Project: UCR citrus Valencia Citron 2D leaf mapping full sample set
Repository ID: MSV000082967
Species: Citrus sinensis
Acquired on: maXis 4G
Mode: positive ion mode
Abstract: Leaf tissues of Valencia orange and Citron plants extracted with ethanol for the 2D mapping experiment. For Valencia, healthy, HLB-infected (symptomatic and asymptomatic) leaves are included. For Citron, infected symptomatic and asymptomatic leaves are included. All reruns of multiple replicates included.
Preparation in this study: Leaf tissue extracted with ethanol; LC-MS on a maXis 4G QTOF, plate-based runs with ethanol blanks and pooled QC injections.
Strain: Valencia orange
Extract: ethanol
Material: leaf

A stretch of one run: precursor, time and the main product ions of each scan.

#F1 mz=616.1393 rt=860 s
strong (>30%): 239.095 241.090 356.067 357.066 358.066 359.064 580.124 613.183 614.179 616.135
medium (5-30%): 149.042 150.044 167.056 223.078 225.039 226.043 227.038 240.091 269.001 283.040 285.004 285.028 286.007 287.004 299.055 300.064 301.051 303.058 346.973 355.070 372.096 374.088 402.980 403.985 421.994 492.051

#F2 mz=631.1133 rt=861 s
strong (>30%): 631.109
weak (<5%): 174.002 196.071 215.996 217.959 226.960 237.978 251.001 266.994 295.956 300.808 355.052 355.078 387.131 424.812 426.964 427.960 452.967 453.978 458.009 464.905 488.407 488.902 498.982 501.032 513.918 559.546 586.962 610.176 610.465 611.135 612.175 618.784 626.168 628.254 629.269

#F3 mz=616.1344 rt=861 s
strong (>30%): 239.095 240.094 241.094 286.008 287.007 301.055 356.063 357.071 358.066 359.066 613.184 614.173 616.143
medium (5-30%): 149.043 167.053 168.053 169.053 225.041 266.993 270.980 279.963 283.051 285.009 288.008 299.057 300.066 302.059 327.965 355.056 403.979 416.025 418.991 420.992 421.994 581.106 613.136

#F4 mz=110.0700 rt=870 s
strong (>30%): 97.008 110.071
medium (5-30%): 83.058 100.947 106.140

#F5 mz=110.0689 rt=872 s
strong (>30%): 110.070
medium (5-30%): 88.001 99.506 108.516

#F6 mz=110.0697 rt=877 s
strong (>30%): 88.003 97.007 106.014 110.069
medium (5-30%): 91.007 98.009 100.011 107.012

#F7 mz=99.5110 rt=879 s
strong (>30%): 88.004 97.008
medium (5-30%): 89.001 98.005
weak (<5%): 78.992 79.996 80.938 82.066 96.011

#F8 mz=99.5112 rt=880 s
strong (>30%): 88.004 97.008 98.007
medium (5-30%): 89.002
weak (<5%): 78.999

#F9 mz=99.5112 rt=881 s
strong (>30%): 88.003 97.008 98.006
medium (5-30%): 88.994
weak (<5%): 79.000 87.965 88.042 93.002 97.952

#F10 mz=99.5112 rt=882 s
strong (>30%): 88.003 97.008 98.005
medium (5-30%): 78.995 87.002 88.019 88.999 96.008 97.027

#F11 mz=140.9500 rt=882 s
strong (>30%): 140.950
medium (5-30%): 84.934 84.957 85.944 90.943 92.947 96.967 98.978 116.984 118.943 119.942 125.972 130.978 131.973 133.936
weak (<5%): 105.945 105.968 116.950 117.930 122.071 126.964 128.944

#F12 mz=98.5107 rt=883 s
strong (>30%): 87.002 96.008 97.008
medium (5-30%): 88.002 95.012
weak (<5%): 76.015 87.087

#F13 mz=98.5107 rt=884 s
strong (>30%): 87.003 96.008
medium (5-30%): 77.997 88.005 88.022 90.946 97.008
weak (<5%): 86.005

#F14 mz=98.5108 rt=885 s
strong (>30%): 87.003 96.008
medium (5-30%): 77.997 86.005 88.004 88.021 97.009
weak (<5%): 90.944

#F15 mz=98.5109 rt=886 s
strong (>30%): 87.003 96.008
medium (5-30%): 88.004 88.022 90.947 97.009
weak (<5%): 77.996 82.993 92.998 95.010

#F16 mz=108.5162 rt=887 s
strong (>30%): 87.003 96.008
medium (5-30%): 77.002 77.998 86.007 95.012 97.026 99.948 106.032
weak (<5%): 88.000 89.003 89.932 95.907 98.015

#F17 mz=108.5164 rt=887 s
strong (>30%): 87.003 96.008
medium (5-30%): 77.997 82.997 86.005 88.021 97.027 98.016 99.948 106.033
weak (<5%): 99.013

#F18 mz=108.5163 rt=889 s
strong (>30%): 87.003 96.009
medium (5-30%): 77.000 77.997 86.003 90.946 95.011 98.016 106.032
weak (<5%): 88.005 97.009 97.028 97.950 107.012

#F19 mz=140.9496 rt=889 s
strong (>30%): 140.951
medium (5-30%): 100.943 109.957 111.965 113.963 118.943 118.966 120.947 125.939 126.044 127.010 129.056 131.041 131.950
weak (<5%): 98.975 114.932 125.967 128.935 132.944 139.085

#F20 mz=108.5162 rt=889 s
strong (>30%): 87.003 96.008
medium (5-30%): 77.998 95.010 97.008 97.027 106.033
weak (<5%): 82.996 86.006 90.089 105.013

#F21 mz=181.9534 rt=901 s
strong (>30%): 113.964 131.974 141.959 159.968
medium (5-30%): 84.959 86.940 89.940 90.949 98.941 98.974 99.957 102.949 106.965 108.956 111.966 112.956 113.935 118.931 120.943 123.950 124.961 128.937 130.967 132.968 136.954 137.964 139.967 140.950 148.978 150.967 153.954 154.962 161.943 161.966 177.963 177.993
